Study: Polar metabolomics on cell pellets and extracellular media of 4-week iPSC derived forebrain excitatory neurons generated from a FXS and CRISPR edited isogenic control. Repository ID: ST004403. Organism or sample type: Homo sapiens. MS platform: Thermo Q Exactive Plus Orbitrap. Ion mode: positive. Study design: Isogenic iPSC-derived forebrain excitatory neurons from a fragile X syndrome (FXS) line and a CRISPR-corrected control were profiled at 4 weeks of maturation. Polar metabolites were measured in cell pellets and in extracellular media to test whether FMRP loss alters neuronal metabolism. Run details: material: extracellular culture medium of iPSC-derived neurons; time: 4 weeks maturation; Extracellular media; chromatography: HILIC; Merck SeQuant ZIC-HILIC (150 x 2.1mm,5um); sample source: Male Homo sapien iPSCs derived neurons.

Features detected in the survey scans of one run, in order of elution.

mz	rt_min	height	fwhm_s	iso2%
78.023	1.96	1.4e5	9	-
299.062	1.96	1.3e5	9	-
503.108	1.96	1.1e5	7	-
149.045	1.96	1.0e5	7	-
264.090	1.96	8.9e4	7	-
466.175	1.98	3.7e5	9	-
480.157	1.98	3.4e5	10	28
834.216	1.98	2.9e5	7	77
449.149	1.98	2.1e5	7	-
111.067	1.98	1.7e5	87	-
451.164	1.98	1.4e5	9	-
192.124	1.98	7.1e4	93	-
293.191	2.00	3.0e5	6	-
415.211	2.00	2.4e5	6	-
151.087	2.00	1.6e5	123	-
225.061	2.00	9.7e4	9	-
113.060	2.03	8.3e5	8	-
430.203	2.03	7.3e5	11	-
413.176	2.03	6.7e5	6	-
98.983	2.03	5.9e5	11	-
281.102	2.03	4.7e5	8	-
508.180	2.03	4.7e5	7	-
318.191	2.03	4.0e5	7	-
421.317	2.03	3.9e5	6	-
445.233	2.03	3.3e5	6	-
908.238	2.03	1.7e5	10	62
301.165	2.03	1.4e5	6	-
76.022	2.03	1.0e5	6	-
83.025	2.03	9.9e4	10	-
118.065	2.05	7.3e5	10	-
369.170	2.05	5.8e5	8	-
691.252	2.05	4.4e5	17	-
416.228	2.05	3.6e5	9	-
91.055	2.05	3.1e5	23	-
681.231	2.05	2.8e5	20	-
147.065	2.05	2.7e5	11	-
493.129	2.07	6.1e5	21	-
236.032	2.07	2.3e5	11	-
99.044	2.07	1.4e5	16	-
470.198	2.10	8.5e5	13	-
137.046	2.10	3.7e5	13	-
138.055	2.10	1.7e5	16	-
135.053	2.10	1.7e5	11	-
71.049	2.12	7.2e5	10	-
470.476	2.12	5.0e5	13	-
104.362	2.12	4.7e5	10	-
97.027	2.12	4.6e5	10	-
117.785	2.12	3.6e5	13	-
149.000	2.12	3.4e5	8	-
104.587	2.12	2.1e5	8	-
283.118	2.12	2.1e5	13	-
137.059	2.15	8.2e5	11	-
284.207	2.15	6.7e5	10	-
469.810	2.15	5.4e5	10	-
470.468	2.15	4.4e5	8	-
195.005	2.15	3.9e5	14	-
316.212	2.15	3.9e5	10	-
283.058	2.15	3.4e5	14	-
109.051	2.15	2.5e5	11	-
74.605	2.15	1.3e5	8	-
223.154	2.17	4.2e5	10	-
470.209	2.19	5.0e5	14	-
420.202	2.19	4.2e5	13	-
508.100	2.19	3.5e5	8	-
761.221	2.19	2.5e5	48	-
90.055	2.19	2.0e5	45	-
403.176	2.22	5.3e5	10	-
456.129	2.22	4.3e5	7	-
687.203	2.22	3.3e5	35	-
248.128	2.22	3.0e5	10	-
430.302	2.22	2.2e5	11	-
460.311	2.22	1.9e5	6	-
101.060	2.22	9.6e4	21	-
372.259	2.24	4.7e5	8	-
123.081	2.24	4.0e5	17	-
416.285	2.24	2.9e5	7	-
279.093	2.24	2.8e5	11	-
97.065	2.24	2.0e5	14	-
704.212	2.24	1.7e5	13	-
540.163	2.24	1.6e5	10	-
95.086	2.24	1.5e5	37	-
228.196	2.24	1.3e5	71	-
121.101	2.24	1.2e5	13	-
169.086	2.24	1.1e5	21	-
76.022	2.24	7.9e4	10	-
759.222	2.26	7.3e5	24	-
214.144	2.26	7.2e5	8	-
416.228	2.26	2.2e5	7	-
251.185	2.26	1.9e5	21	-
445.120	2.26	9.7e4	13	-
318.191	2.26	9.1e4	7	-
123.117	2.26	7.6e4	13	-
328.233	2.29	2.3e5	7	-
548.121	2.29	2.3e5	8	-
230.248	2.29	1.6e5	10	-
155.107	2.29	1.3e5	26	-
554.176	2.29	1.3e5	11	-
218.175	2.29	8.8e4	10	-
520.333	2.29	8.7e4	6	-
236.128	2.31	6.9e5	9	-
360.201	2.31	6.1e5	9	-
832.240	2.31	5.0e5	77	66
983.242	2.31	2.7e5	9	-
426.199	2.31	2.2e5	6	-
402.270	2.31	1.7e5	9	-
476.306	2.31	1.4e5	10	-
713.234	2.31	1.1e5	11	-
762.218	2.31	1.1e5	21	-
313.176	2.31	9.2e4	34	-
181.097	2.31	8.0e4	9	-
244.191	2.33	7.6e5	7	-
222.099	2.33	3.0e5	47	-
358.243	2.33	3.0e5	9	-
209.138	2.33	2.9e5	9	-
442.112	2.33	2.3e5	9	-
514.108	2.33	2.2e5	7	-
279.170	2.33	1.6e5	9	-
778.284	2.33	1.6e5	6	-
183.102	2.33	9.7e4	17	-
198.185	2.33	8.0e4	13	-
358.186	2.36	4.5e5	9	-
432.280	2.36	1.9e5	10	-
115.076	2.36	1.5e5	16	-
187.144	2.36	1.2e5	21	-
163.112	2.36	7.7e4	11	-
331.130	2.38	7.8e5	7	-
200.128	2.38	7.7e5	9	-
462.212	2.38	4.5e5	9	-
240.123	2.38	4.2e5	13	-
434.181	2.38	3.7e5	9	-
343.295	2.38	3.3e5	9	-
202.144	2.38	3.3e5	9	-
165.031	2.38	3.3e5	10	-
354.205	2.38	3.1e5	7	-
314.217	2.38	3.0e5	9	-
388.254	2.38	3.0e5	9	-
347.104	2.38	2.4e5	7	-
869.237	2.38	2.1e5	7	-
891.219	2.38	2.0e5	7	-
297.191	2.38	1.9e5	7	-
835.238	2.38	1.7e5	47	-
220.083	2.38	1.4e5	65	-
206.058	2.38	1.2e5	7	-
71.061	2.38	9.4e4	7	-
127.070	2.38	5.6e4	11	-
621.210	2.40	7.1e5	18	-
417.154	2.40	4.8e5	9	-
760.221	2.40	4.6e5	58	-
344.228	2.40	4.5e5	7	-
204.088	2.40	2.8e5	77	-
172.133	2.40	2.8e5	151	-
239.106	2.40	2.5e5	7	-
193.144	2.40	2.4e5	11	-
441.128	2.40	2.0e5	6	-
909.257	2.40	1.1e5	9	-
182.058	2.40	9.8e4	7	-
122.097	2.40	9.1e4	41	-
172.170	2.40	7.2e4	14	-
109.102	2.43	2.4e5	27	-
245.186	2.43	2.3e5	10	-
265.155	2.43	2.1e5	10	-
212.165	2.43	1.9e5	7	-
230.175	2.43	1.4e5	11	-
253.165	2.43	1.2e5	6	-
154.123	2.43	9.4e4	7	-
130.098	2.43	6.7e4	17	-
300.202	2.45	5.3e5	6	-
283.175	2.45	5.0e5	6	-
460.159	2.45	4.8e5	7	-
297.102	2.45	2.7e5	9	-
184.060	2.45	2.5e5	7	-
906.259	2.45	2.4e5	82	-
460.218	2.45	2.2e5	4	-
225.999	2.45	1.8e5	7	-
128.954	2.45	1.3e5	40	-
199.108	2.45	1.2e5	148	-
216.159	2.45	1.2e5	7	-
184.133	2.45	1.0e5	23	-
100.059	2.45	6.3e4	7	-
361.111	2.48	7.6e5	6	-
239.139	2.48	6.9e5	11	-
510.136	2.48	6.7e5	7	-
257.149	2.48	5.2e5	7	-
402.212	2.48	4.0e5	6	-
231.170	2.48	3.9e5	7	-
194.081	2.48	2.9e5	6	-
256.175	2.48	2.4e5	6	-
340.259	2.48	2.4e5	9	-
453.344	2.48	2.3e5	6	-
198.149	2.48	2.0e5	6	-
178.072	2.48	1.9e5	77	-
131.086	2.48	1.7e5	54	-
201.160	2.48	1.7e5	10	-
105.045	2.48	1.6e5	104	-
274.165	2.48	1.3e5	9	-
155.070	2.48	1.1e5	9	-
174.113	2.48	1.0e5	18	-
265.129	2.48	1.0e5	10	-
365.207	2.48	9.5e4	18	-
354.145	2.50	4.8e5	9	-
